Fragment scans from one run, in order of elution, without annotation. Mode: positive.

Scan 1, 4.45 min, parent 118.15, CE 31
• 72.11; 1000
• 85.13; 11
• 100.10; 13

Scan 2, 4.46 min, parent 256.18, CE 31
• 149.10; 67
• 169.26; 60
• 179.12; 59
• 181.08; 85
• 183.02; 70
• 194.22; 58
• 195.15; 78
• 196.20; 59
• 199.06; 212
• 200.12; 68
• 209.19; 210
• 210.13; 217
• 211.01; 315
• 212.05; 143
• 213.03; 312
• 219.17; 92
• 223.07; 294
• 224.02; 220
• 225.02; 259
• 226.08; 92
• 227.03; 374
• 229.13; 122
• 237.15; 1000
• 238.16; 277
• 239.11; 295
• 242.08; 63
• 243.01; 161
• 256.22; 200

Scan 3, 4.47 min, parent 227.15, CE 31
• 100.14; 12
• 119.14; 67
• 120.23; 63
• 133.14; 765
• 134.14; 1000
• 135.22; 50
• 157.17; 14
• 161.11; 266
• 162.17; 514
• 163.22; 35
• 165.14; 31
• 166.10; 85
• 167.16; 46
• 174.17; 120
• 175.15; 256
• 176.21; 27
• 178.09; 38
• 179.21; 20
• 180.10; 41
• 181.03; 25
• 190.00; 70
• 191.08; 38
• 193.09; 32
• 194.04; 23
• 195.02; 15
• 208.06; 690
• 209.11; 460
• 210.19; 30

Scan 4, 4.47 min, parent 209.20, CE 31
• 133.28; 97
• 134.10; 1000
• 135.10; 191

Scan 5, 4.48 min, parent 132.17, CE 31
• 86.11; 1000

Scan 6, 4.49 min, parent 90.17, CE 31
• 58.01; 24
• 58.96; 13
• 60.04; 14
• 61.39; 384
• 62.11; 545
• 72.11; 1000
• 73.36; 26
• 75.78; 10
• 90.17; 62

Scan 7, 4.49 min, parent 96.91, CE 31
• 55.16; 721
• 69.12; 1000
• 70.05; 26
• 79.10; 339
• 97.13; 18

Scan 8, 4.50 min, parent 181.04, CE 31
• 132.34; 40
• 133.15; 604
• 134.12; 1000
• 135.08; 207
• 148.99; 193
• 152.21; 11
• 161.01; 18
• 162.06; 40
• 163.09; 66

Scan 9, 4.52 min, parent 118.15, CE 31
• 72.10; 1000
• 100.06; 13

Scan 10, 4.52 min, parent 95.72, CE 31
• 63.13; 495
• 67.08; 1000
• 68.17; 270

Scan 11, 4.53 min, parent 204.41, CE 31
• 60.12; 59
• 84.11; 44
• 126.13; 54
• 129.06; 28
• 145.14; 50
• 147.20; 52
• 149.23; 36
• 157.10; 67
• 158.14; 112
• 159.11; 69
• 160.05; 90
• 161.03; 736
• 162.07; 35
• 163.21; 46
• 168.02; 47
• 169.03; 175
• 170.06; 61
• 171.17; 97
• 172.03; 512
• 173.03; 39
• 175.07; 31
• 176.10; 89
• 177.13; 138
• 179.01; 214
• 186.00; 979
• 187.11; 1000
• 188.14; 53
• 190.05; 45

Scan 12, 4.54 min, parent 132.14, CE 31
• 86.13; 1000

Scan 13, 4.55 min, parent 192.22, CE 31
• 100.13; 21
• 119.07; 1000
• 120.08; 64
• 164.09; 13
• 174.00; 14
• 174.92; 12
• 192.21; 10

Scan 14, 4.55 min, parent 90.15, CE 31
• 57.04; 21
• 58.25; 22
• 59.08; 10
• 59.98; 23
• 61.26; 268
• 62.07; 871
• 72.03; 1000
• 73.11; 16
• 89.98; 54

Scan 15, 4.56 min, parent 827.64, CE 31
• 519.22; 306
• 618.94; 444
• 662.34; 206
• 676.68; 241
• 685.42; 234
• 711.44; 673
• 713.19; 250
• 718.32; 330
• 727.41; 195
• 735.59; 194
• 745.12; 302
• 768.08; 287
• 776.59; 194
• 778.56; 226
• 781.86; 1000
• 782.85; 694
• 784.49; 327
• 790.32; 301
• 795.15; 309
• 797.71; 318
• 799.36; 291
• 800.52; 494
• 803.71; 597
• 806.85; 245
• 808.45; 375
• 809.39; 401
• 810.26; 633
• 817.56; 194

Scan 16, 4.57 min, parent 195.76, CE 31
• 89.07; 16
• 133.13; 19
• 135.15; 18
• 137.13; 15
• 149.11; 29
• 150.09; 14
• 151.14; 90
• 152.15; 16
• 153.11; 11
• 154.15; 15
• 163.84; 1000
• 164.92; 10
• 167.18; 47
• 168.18; 11
• 177.08; 65
• 178.05; 77
• 179.03; 19
• 181.88; 11

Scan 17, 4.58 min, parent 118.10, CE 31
• 72.08; 1000
• 85.01; 13
• 100.08; 16

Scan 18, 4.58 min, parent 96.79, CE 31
• 55.21; 1000
• 67.09; 53
• 67.89; 45
• 69.17; 984
• 79.13; 682
• 97.07; 91

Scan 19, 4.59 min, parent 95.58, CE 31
• 62.98; 153
• 67.20; 1000
• 68.25; 426
• 69.49; 189
• 79.12; 244
• 95.97; 335

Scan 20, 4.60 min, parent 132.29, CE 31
• 86.16; 1000

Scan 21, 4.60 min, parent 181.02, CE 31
• 132.15; 42
• 133.14; 654
• 134.12; 1000
• 135.09; 207
• 149.02; 202
• 161.00; 18
• 162.06; 46
• 163.16; 74

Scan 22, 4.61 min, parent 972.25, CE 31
• 568.12; 180
• 616.54; 234
• 661.26; 224
• 696.72; 251
• 743.43; 218
• 778.38; 361
• 787.31; 281
• 798.11; 332
• 816.97; 210
• 825.16; 222
• 842.37; 339
• 856.58; 324
• 858.42; 224
• 861.47; 224
• 888.65; 297
• 906.88; 467
• 927.50; 282
• 928.56; 704
• 929.96; 247
• 936.53; 236
• 941.85; 338
• 942.75; 251
• 952.56; 632
• 953.46; 1000
• 954.34; 962
• 955.43; 433
• 957.89; 367
• 961.42; 288

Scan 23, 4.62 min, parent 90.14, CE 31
• 59.82; 20
• 61.13; 223
• 62.05; 716
• 71.98; 1000
• 73.06; 36
• 90.18; 27

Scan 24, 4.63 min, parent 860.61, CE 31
• 549.78; 131
• 616.34; 308
• 618.09; 153
• 626.62; 184
• 632.16; 138
• 723.10; 139
• 730.53; 129
• 731.27; 145
• 741.39; 155
• 745.74; 315
• 747.11; 238
• 751.76; 152
• 759.85; 152
• 761.30; 168
• 762.17; 129
• 771.71; 256
• 788.39; 261
• 789.52; 145
• 793.83; 260
• 798.31; 191
• 816.32; 184
• 817.55; 143
• 823.81; 167
• 825.11; 139
• 831.98; 276
• 841.33; 396
• 842.26; 1000
• 843.58; 561

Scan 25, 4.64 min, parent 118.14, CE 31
• 72.11; 1000
• 100.07; 14

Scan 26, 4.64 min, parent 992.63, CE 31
• 395.21; 234
• 587.39; 212
• 629.37; 203
• 648.87; 473
• 846.11; 346
• 847.37; 413
• 863.33; 287
• 875.77; 269
• 879.45; 200
• 896.69; 234
• 908.44; 261
• 909.60; 302
• 926.48; 378
• 933.78; 221
• 939.68; 266
• 943.55; 239
• 947.57; 328
• 948.52; 510
• 955.13; 232
• 957.31; 457
• 958.91; 219
• 963.66; 406
• 973.38; 660
• 974.23; 712
• 975.31; 1000
• 976.66; 418
• 978.88; 224
• 982.76; 574

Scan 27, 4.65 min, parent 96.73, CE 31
• 55.13; 934
• 67.08; 27
• 68.24; 77
• 69.13; 966
• 79.05; 1000
• 79.67; 11

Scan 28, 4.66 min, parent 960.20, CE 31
• 563.09; 210
• 643.21; 196
• 710.29; 273
• 725.16; 203
• 758.69; 203
• 777.06; 196
• 786.58; 222
• 801.39; 283
• 812.50; 189
• 829.40; 271
• 830.48; 290
• 861.35; 268
• 874.03; 225
• 875.64; 196
• 888.40; 215
• 895.54; 275
• 915.39; 345
• 916.64; 282
• 924.43; 289
• 925.76; 213
• 930.38; 230
• 933.41; 283
• 940.49; 696
• 941.29; 1000
• 942.46; 741
• 943.45; 490
• 948.42; 279
• 949.51; 405

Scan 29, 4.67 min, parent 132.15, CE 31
• 86.21; 1000

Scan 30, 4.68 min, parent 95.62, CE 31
• 63.12; 132
• 67.15; 1000
• 67.76; 301

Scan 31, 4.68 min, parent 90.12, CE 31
• 57.12; 49
• 59.41; 32
• 60.47; 87
• 61.53; 584
• 62.14; 442
• 69.14; 14
• 72.08; 1000
• 90.23; 52

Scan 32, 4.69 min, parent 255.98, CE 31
• 237.06; 11
• 239.10; 1000

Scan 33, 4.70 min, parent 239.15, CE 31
• 133.14; 228
• 134.11; 18
• 135.20; 23
• 147.14; 1000
• 148.14; 82
• 165.17; 13
• 175.16; 968
• 176.18; 93
• 179.18; 22
• 188.14; 54
• 193.12; 13
• 206.06; 24
• 221.10; 186
• 222.18; 21

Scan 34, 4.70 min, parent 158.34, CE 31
• 57.16; 34
• 74.07; 10
• 102.10; 1000
• 103.19; 55
• 116.20; 50
• 158.24; 29

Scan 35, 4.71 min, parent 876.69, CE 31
• 476.50; 170
• 572.52; 177
• 646.64; 238
• 664.34; 233
• 704.78; 334
• 719.50; 215
• 747.70; 302
• 769.67; 209
• 786.56; 169
• 788.86; 231
• 804.30; 196
• 808.80; 245
• 813.48; 397
• 819.64; 171
• 834.40; 358
• 838.18; 186
• 842.21; 368
• 847.03; 473
• 847.65; 269
• 848.74; 483
• 849.78; 243
• 857.59; 524
• 858.37; 1000
• 859.51; 501
• 860.52; 316
• 861.15; 162
• 862.06; 167
• 866.16; 380

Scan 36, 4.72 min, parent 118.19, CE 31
• 72.09; 1000
• 100.09; 17

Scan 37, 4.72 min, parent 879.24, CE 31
• 540.63; 140
• 543.04; 200
• 601.08; 262
• 617.41; 189
• 621.63; 162
• 645.85; 220
• 654.74; 158
• 661.91; 296
• 675.76; 167
• 678.35; 170
• 711.56; 142
• 750.62; 265
• 776.88; 240
• 789.17; 162
• 801.36; 176
• 809.34; 229
• 815.64; 297
• 831.54; 154
• 834.53; 356
• 843.85; 203
• 850.41; 182
• 855.67; 193
• 859.32; 356
• 860.47; 1000
• 861.58; 613
• 862.40; 260
• 870.29; 151
• 877.66; 292

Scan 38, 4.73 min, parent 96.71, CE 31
• 51.26; 33
• 55.10; 663
• 67.37; 57
• 68.20; 39
• 69.20; 1000
• 79.10; 365
• 81.13; 22

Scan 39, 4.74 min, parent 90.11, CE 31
• 57.06; 15
• 58.15; 15
• 60.60; 59
• 61.37; 198
• 62.05; 649
• 72.06; 1000
• 73.12; 48
• 75.34; 23
• 90.08; 71

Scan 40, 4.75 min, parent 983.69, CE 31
• 536.58; 116
• 555.63; 146
• 705.11; 314
• 708.50; 122
• 722.33; 110
• 724.10; 162
• 742.27; 125
• 773.29; 155
• 825.52; 145
• 826.45; 288
• 871.10; 192
• 878.64; 182
• 899.75; 150
• 913.66; 139
• 922.59; 205
• 929.61; 155
• 938.22; 168
• 940.31; 283
• 944.94; 264
• 955.71; 126
• 957.31; 306
• 960.48; 289
• 964.61; 503
• 965.56; 1000
• 966.69; 943
• 967.64; 254
• 970.85; 190
• 972.73; 207

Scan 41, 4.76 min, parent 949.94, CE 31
• 592.23; 155
• 654.50; 217
• 671.52; 175
• 720.74; 276
• 725.32; 226
• 751.29; 230
• 791.53; 197
• 802.68; 343
• 820.66; 162
• 821.28; 234
• 839.71; 342
• 880.85; 193
• 892.92; 170
• 903.94; 169
• 904.69; 170
• 906.68; 673
• 912.02; 177
• 917.08; 170
• 920.55; 422
• 921.44; 217
• 927.94; 388
• 929.26; 421
• 930.54; 466
• 931.63; 1000
• 932.48; 796
• 933.44; 318
• 934.24; 157
• 940.60; 186

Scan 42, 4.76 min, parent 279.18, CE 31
• 201.07; 1000
• 202.06; 106
• 204.85; 10
• 219.05; 40
• 279.08; 79

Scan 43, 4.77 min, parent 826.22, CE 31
• 280.39; 191
• 340.25; 195
• 407.23; 197
• 454.32; 179
• 489.78; 288
• 545.58; 170
• 555.31; 424
• 586.93; 400
• 598.45; 212
• 621.84; 263
• 622.59; 349
• 688.65; 391
• 697.70; 844
• 727.53; 254
• 737.18; 280
• 761.67; 278
• 778.96; 290
• 780.50; 588
• 782.99; 680
• 792.92; 298
• 795.70; 1000
• 798.48; 273
• 804.54; 467
• 806.63; 321
• 807.35; 287
• 808.46; 532
• 809.35; 625
• 816.38; 589

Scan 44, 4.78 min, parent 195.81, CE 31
• 89.18; 11
• 133.20; 16
• 135.20; 19
• 137.18; 13
• 139.17; 11
• 149.12; 38
• 150.21; 36
• 151.07; 72
• 152.07; 16
• 153.18; 16
• 154.07; 21
• 163.25; 254
• 164.06; 1000
• 167.12; 27
• 168.13; 12
• 177.15; 142
• 178.08; 90
• 179.13; 18
• 181.61; 24

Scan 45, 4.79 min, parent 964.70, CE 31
• 598.49; 402
• 633.26; 193
• 642.82; 238
• 653.41; 182
• 744.79; 211
• 754.24; 305
• 755.69; 190
• 779.27; 161
• 795.54; 221
• 805.50; 276
• 818.15; 305
• 834.23; 360
• 849.64; 286
• 883.91; 216
• 887.76; 325
• 890.62; 188
• 897.30; 544
• 899.11; 164
• 903.43; 249
• 927.55; 191
• 928.62; 293
• 935.47; 246
• 936.14; 320
• 945.57; 1000
• 946.35; 611
• 947.41; 427
• 949.48; 475
• 950.83; 216

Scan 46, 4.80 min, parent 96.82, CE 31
• 55.04; 682
• 67.04; 47
• 68.03; 45
• 69.18; 1000
• 79.06; 650
• 82.12; 13
• 97.14; 14

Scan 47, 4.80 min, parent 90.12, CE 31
• 57.06; 21
• 58.26; 11
• 58.95; 20
• 60.15; 33
• 61.47; 461
• 62.15; 566
• 68.65; 30
• 72.01; 1000
• 73.17; 42
• 90.20; 41

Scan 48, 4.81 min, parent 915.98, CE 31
• 388.10; 335
• 471.12; 130
• 550.19; 1000
• 651.04; 133
• 670.48; 126
• 712.35; 825
• 714.26; 146
• 715.49; 196
• 729.95; 182
• 750.85; 122
• 753.35; 603
• 754.72; 119
• 769.51; 158
• 787.46; 113
• 791.19; 124
• 796.46; 109
• 815.40; 130
• 819.58; 104
• 869.39; 105
• 870.82; 140
• 875.37; 109
• 887.49; 309
• 889.11; 105
• 896.04; 145
• 896.67; 330
• 897.49; 491
• 898.34; 397
• 903.16; 459

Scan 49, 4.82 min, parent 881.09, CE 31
• 312.26; 118
• 541.40; 79
• 552.04; 76
• 581.55; 201
• 687.11; 142
• 716.74; 92
• 751.05; 157
• 775.77; 84
• 796.64; 158
• 798.06; 128
• 805.05; 80
• 812.12; 204
• 814.33; 255
• 827.39; 107
• 836.26; 158
• 837.75; 145
• 845.54; 92
• 847.43; 90
• 850.55; 117
• 851.42; 86
• 852.65; 122
• 854.34; 78
• 861.68; 500
• 862.31; 223
• 863.41; 257
• 864.64; 1000
• 865.67; 222
• 866.47; 91

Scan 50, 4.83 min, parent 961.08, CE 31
• 381.14; 81
• 689.34; 185
• 701.48; 134
• 741.58; 104
• 751.75; 106
• 797.56; 123
• 811.87; 144
• 813.34; 94
• 824.26; 112
• 828.12; 148
• 830.39; 133
• 832.46; 129
• 837.78; 295
• 843.32; 107
• 860.96; 154
• 869.77; 99
• 900.66; 139
• 915.85; 176
• 917.62; 109
• 925.23; 178
• 931.42; 210
• 932.28; 99
• 937.61; 180
• 941.62; 394
• 942.59; 1000
• 943.65; 497
• 944.86; 161
• 949.32; 267

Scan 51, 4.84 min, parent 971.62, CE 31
• 677.40; 150
• 771.79; 141
• 801.80; 146
• 842.54; 123
• 855.33; 153
• 860.17; 199
• 864.01; 1000
• 864.96; 290
• 899.73; 126
• 900.51; 182
• 914.17; 126
• 921.18; 132
• 922.20; 308
• 926.59; 128
• 927.54; 180
• 930.94; 226
• 932.45; 261
• 936.18; 230
• 937.07; 371
• 938.98; 296
• 942.55; 280
• 943.46; 757
• 944.33; 190
• 947.50; 148
• 952.77; 472
• 953.55; 164
• 954.31; 272
• 954.99; 126

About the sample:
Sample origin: Rattus norvegicus
Instrument: Thermo Q Exactive Orbitrap
Method: positive mode, reversed phase C18-PFP
Material: brain tissue
This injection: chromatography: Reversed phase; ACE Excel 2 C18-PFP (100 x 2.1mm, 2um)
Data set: Cocaine administration and withdrawal
Accession: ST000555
